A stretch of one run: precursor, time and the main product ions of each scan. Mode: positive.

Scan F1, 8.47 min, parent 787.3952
major (20-100%): 103.0758; 787.3936 | minor (0-20%): 87.0445; 89.0602; 95.0164; 104.0789; 133.0860; 147.0472; 147.1015; 225.0428

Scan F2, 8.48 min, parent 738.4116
major (20-100%): 103.0757; 147.1015; 225.0428 | minor (0-20%): 89.0602; 91.0579; 104.0790; 133.0860; 147.0471; 191.0733; 226.0431; 227.0221; 237.0791; 738.4123

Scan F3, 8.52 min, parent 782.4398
major (20-100%): 103.0758; 147.1015; 225.0428 | minor (0-20%): 89.0602; 91.0579; 104.0790; 133.0860; 147.0472; 191.0734; 226.0433; 227.0223; 237.0789; 782.4397

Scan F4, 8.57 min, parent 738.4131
major (20-100%): 103.0757; 147.1015; 225.0428 | minor (0-20%): 89.0602; 91.0579; 104.0790; 133.0860; 147.0472; 191.0733; 226.0433; 237.0789; 738.4113

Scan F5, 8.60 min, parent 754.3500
major (20-100%): 91.0579; 103.0757; 285.0094; 309.2785; 355.0697; 356.0701 | minor (0-20%): 89.0602; 133.0859; 147.1015; 268.9780; 286.0097; 287.0079; 303.0198; 310.2817; 357.0678; 373.0802; 374.0804

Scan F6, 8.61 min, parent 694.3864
major (20-100%): 103.0758; 147.1015; 225.0428 | minor (0-20%): 89.0602; 91.0579; 104.0790; 147.0472; 191.0732; 207.0868; 226.0432; 237.0789; 251.1129; 255.0898; 694.3858

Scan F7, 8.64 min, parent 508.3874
major (20-100%): 508.3873 | minor (0-20%): 89.0611; 91.0588; 95.0172; 103.0757; 133.0874; 145.0696; 147.0474; 147.1035; 225.0464; 359.0349; 435.2980; 436.3008; 441.2474; 467.2653

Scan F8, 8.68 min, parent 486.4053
major (20-100%): 75.1003; 486.4052 | minor (0-20%): 89.0611; 95.0169; 95.0867; 100.0762; 103.0757; 133.0870; 147.0492; 147.1034; 149.0725; 225.0462; 307.2664; 413.3235; 425.8326

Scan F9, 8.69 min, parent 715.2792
major (20-100%): 103.0758; 715.2835 | minor (0-20%): 87.0447; 89.0602; 91.0580; 95.0164; 104.0790; 133.0858; 147.0471; 147.1015; 299.0611

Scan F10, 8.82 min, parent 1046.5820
major (20-100%): 103.0758; 147.1015 | minor (0-20%): 89.0602; 95.0164; 104.0803; 147.0471; 299.0613

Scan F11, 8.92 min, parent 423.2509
major (20-100%): 116.9722; 158.9950; 173.0107; 174.9902; 177.0081; 181.0548; 185.0107; 187.0263; 189.0057; 191.0240; 203.0209; 341.1988; 359.2088; 360.2111; 361.2045; 377.2197 | minor (0-20%): 89.0603; 103.0769; 116.9860; 131.0003; 143.0002; 145.0177; 157.0158; 167.0367; 170.9973; 175.0076; 176.9883; 191.0037; 195.0678; 199.0263; 209.0833; 213.0455; 217.0365; 378.2232; 379.2149; 395.2295

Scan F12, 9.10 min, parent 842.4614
major (20-100%): 103.0758 | minor (0-20%): 89.0602; 91.0578; 95.0163; 104.0791; 133.0860; 147.0472; 147.1015; 225.0428

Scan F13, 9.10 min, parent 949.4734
major (20-100%): 103.0758; 147.1015; 949.4662 | minor (0-20%): 87.0448; 89.0602; 91.0580; 95.0164; 104.0790; 133.0857; 147.0475; 270.3151

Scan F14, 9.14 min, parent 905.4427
major (20-100%): 103.0757; 905.4398 | minor (0-20%): 87.0445; 89.0602; 91.0578; 95.0164; 104.0790; 133.0858; 147.0471; 147.1015; 225.0428; 270.3149; 299.0622; 623.3607

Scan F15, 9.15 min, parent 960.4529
major (20-100%): 91.0579; 103.0758; 147.1015; 167.0554; 359.0282; 360.0289; 429.0888 | minor (0-20%): 87.0446; 89.0602; 95.0164; 104.0790; 133.0859; 147.0471; 149.0445; 225.0424; 341.0171; 342.9960; 361.0259; 430.0896; 431.0867

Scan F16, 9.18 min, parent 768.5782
major (20-100%): 103.0758; 147.1016 | minor (0-20%): 87.0446; 89.0602; 104.0802; 117.0913; 133.0860

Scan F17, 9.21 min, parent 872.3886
major (20-100%): 91.0579; 103.0758; 167.0554; 359.0284; 360.0289; 429.0888 | minor (0-20%): 89.0602; 104.0790; 133.0861; 147.0472; 147.1016; 149.0449; 225.0429; 341.0169; 342.9964; 361.0265; 430.0894; 431.0864

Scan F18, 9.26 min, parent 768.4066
major (20-100%): 103.0758; 147.1016 | minor (0-20%): 89.0602; 104.0791; 147.0472; 149.0447; 167.0555; 225.0429; 237.0791; 299.0615; 311.0977

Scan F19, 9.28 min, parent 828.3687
major (20-100%): 91.0579; 103.0758; 147.1015; 167.0555; 359.0283; 360.0286; 429.0886; 430.0899 | minor (0-20%): 89.0602; 104.0790; 133.0858; 147.0471; 149.0447; 225.0426; 341.0171; 342.9966; 361.0263; 431.0864

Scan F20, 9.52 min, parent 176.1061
major (20-100%): 82.0532; 95.0609; 134.0714; 135.0685; 135.0808; 136.0882; 176.1080 | minor (0-20%): 81.0453; 83.0618; 93.0453; 94.0531; 97.0765; 107.0607; 108.0564; 108.0685; 109.0767; 110.0717; 120.0558; 122.0717; 136.0758; 137.0838; 137.0963; 149.0840; 150.1028; 153.0918; 161.0822

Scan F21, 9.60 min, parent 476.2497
major (20-100%): 155.0704; 200.2373; 433.2074 | minor (0-20%): 111.0458; 129.0556; 156.0759; 173.0812; 201.2433; 217.1106; 389.1869; 434.2114

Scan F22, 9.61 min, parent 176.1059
major (20-100%): 82.0531; 95.0609; 134.0714; 135.0792; 176.1059 | minor (0-20%): 83.0608; 93.0452; 94.0531; 97.0765; 108.0564; 108.0686; 109.0767; 110.0716; 120.0558; 122.0715; 135.0669; 136.0742; 136.0862; 137.0822; 137.0945; 148.0869; 149.0823; 153.0896; 161.0821

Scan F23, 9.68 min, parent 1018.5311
major (20-100%): 103.0757; 147.1015 | minor (0-20%): 87.0446; 89.0602; 91.0578; 95.0163; 104.0792; 133.0860; 147.0472; 167.0555; 225.0464; 239.0949; 299.0615

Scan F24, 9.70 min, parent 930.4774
major (20-100%): 103.0757; 147.1015 | minor (0-20%): 87.0446; 89.0602; 91.0579; 95.0163; 104.0790; 117.0913; 133.0859; 147.0471; 167.0553; 191.0733; 225.0429; 239.0949; 299.0612

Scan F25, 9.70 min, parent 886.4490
major (20-100%): 103.0757; 147.1015 | minor (0-20%): 89.0602; 91.0579; 95.0164; 104.0791; 115.0755; 147.0471; 167.0555; 191.0733; 225.0430; 239.0949; 299.0614

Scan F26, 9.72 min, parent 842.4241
major (20-100%): 103.0757; 147.1015 | minor (0-20%): 89.0602; 91.0578; 95.0173; 104.0802; 147.0471; 167.0554; 225.0427; 237.0789; 239.0948; 299.0615

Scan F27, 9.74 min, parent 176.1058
major (20-100%): 82.0531; 95.0609; 134.0713; 135.0792; 176.1058 | minor (0-20%): 83.0609; 93.0452; 94.0530; 97.0766; 108.0686; 109.0768; 110.0717; 120.0558; 122.0715; 136.0741; 136.0860; 137.0822; 149.0822; 153.0896; 161.0820

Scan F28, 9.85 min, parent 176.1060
major (20-100%): 82.0532; 95.0609; 134.0714; 135.0793; 176.1059 | minor (0-20%): 83.0610; 93.0453; 94.0531; 108.0686; 110.0717; 120.0559; 122.0716; 136.0744; 136.0862; 137.0824; 149.0824; 153.0896; 161.0822

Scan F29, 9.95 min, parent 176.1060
major (20-100%): 82.0532; 95.0609; 134.0714; 135.0792; 176.1058 | minor (0-20%): 93.0453; 94.0531; 108.0685; 110.0717; 120.0559; 122.0715; 136.0742; 136.0858; 137.0822; 153.0896; 161.0821

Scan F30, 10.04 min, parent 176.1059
major (20-100%): 82.0531; 95.0609; 134.0714; 135.0792; 176.1058 | minor (0-20%): 83.0609; 93.0452; 94.0530; 97.0765; 108.0686; 109.0767; 110.0717; 120.0558; 122.0714; 136.0742; 136.0861; 137.0822; 148.0869; 149.0822; 153.0895; 161.0821

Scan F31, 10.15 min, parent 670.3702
major (20-100%): 103.0758 | minor (0-20%): 87.0453; 89.0604; 91.0579; 95.0164; 104.0803; 133.0878; 147.0471; 147.1016; 167.0580; 225.0429; 255.2325; 299.0631

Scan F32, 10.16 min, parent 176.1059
major (20-100%): 82.0531; 95.0609; 134.0713; 135.0792; 176.1058 | minor (0-20%): 93.0452; 94.0530; 108.0686; 120.0558; 122.0715; 136.0741; 136.0857; 137.0821; 153.0896; 161.0820

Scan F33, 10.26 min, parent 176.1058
major (20-100%): 82.0531; 95.0609; 134.0714; 135.0792; 176.1058 | minor (0-20%): 83.0610; 93.0452; 94.0531; 97.0766; 108.0686; 110.0716; 120.0558; 122.0715; 136.0741; 136.0858; 137.0821; 149.0823; 153.0896; 161.0821

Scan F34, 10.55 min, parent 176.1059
major (20-100%): 82.0531; 95.0609; 134.0714; 135.0792; 176.1058 | minor (0-20%): 93.0452; 94.0531; 97.0765; 108.0685; 110.0717; 120.0558; 122.0715; 136.0742; 136.0861; 137.0822; 149.0824; 153.0896; 161.0822

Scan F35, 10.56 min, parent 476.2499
major (20-100%): 155.0703; 200.2374; 433.2068 | minor (0-20%): 111.0455; 173.0832; 201.2438; 217.1082; 389.1866; 434.2180

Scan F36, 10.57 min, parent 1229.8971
major (20-100%): 103.0757; 147.1034; 1229.8816 | minor (0-20%): 89.0606; 95.0170; 133.0874; 225.0450; 309.2808; 808.7089

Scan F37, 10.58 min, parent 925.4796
major (20-100%): 103.0758 | minor (0-20%): 89.0612; 91.0589; 95.0164; 104.0792; 133.0862; 147.0472; 147.1016; 167.0556; 225.0425; 299.0616

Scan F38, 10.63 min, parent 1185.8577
major (20-100%): 103.0758; 1185.8595 | minor (0-20%): 89.0611; 95.0172; 147.1018

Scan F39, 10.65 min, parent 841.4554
major (20-100%): 103.0758 | minor (0-20%): 89.0603; 91.0588; 95.0175; 104.0803; 133.0861; 147.0473; 147.1016; 225.0462; 309.2780

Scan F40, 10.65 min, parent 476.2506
major (20-100%): 155.0702; 200.2374; 201.2411; 433.2066 | minor (0-20%): 156.0759; 173.0814; 217.1071; 389.1882; 434.2101

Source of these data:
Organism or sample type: Homo sapiens
Acquired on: Q Exactive
Preparation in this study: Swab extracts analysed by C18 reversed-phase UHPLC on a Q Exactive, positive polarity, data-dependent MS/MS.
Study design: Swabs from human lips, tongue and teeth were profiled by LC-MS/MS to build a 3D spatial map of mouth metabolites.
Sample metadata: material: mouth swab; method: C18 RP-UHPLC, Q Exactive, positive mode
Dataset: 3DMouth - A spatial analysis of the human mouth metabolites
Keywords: Human, Swab, Mouth, Teeth
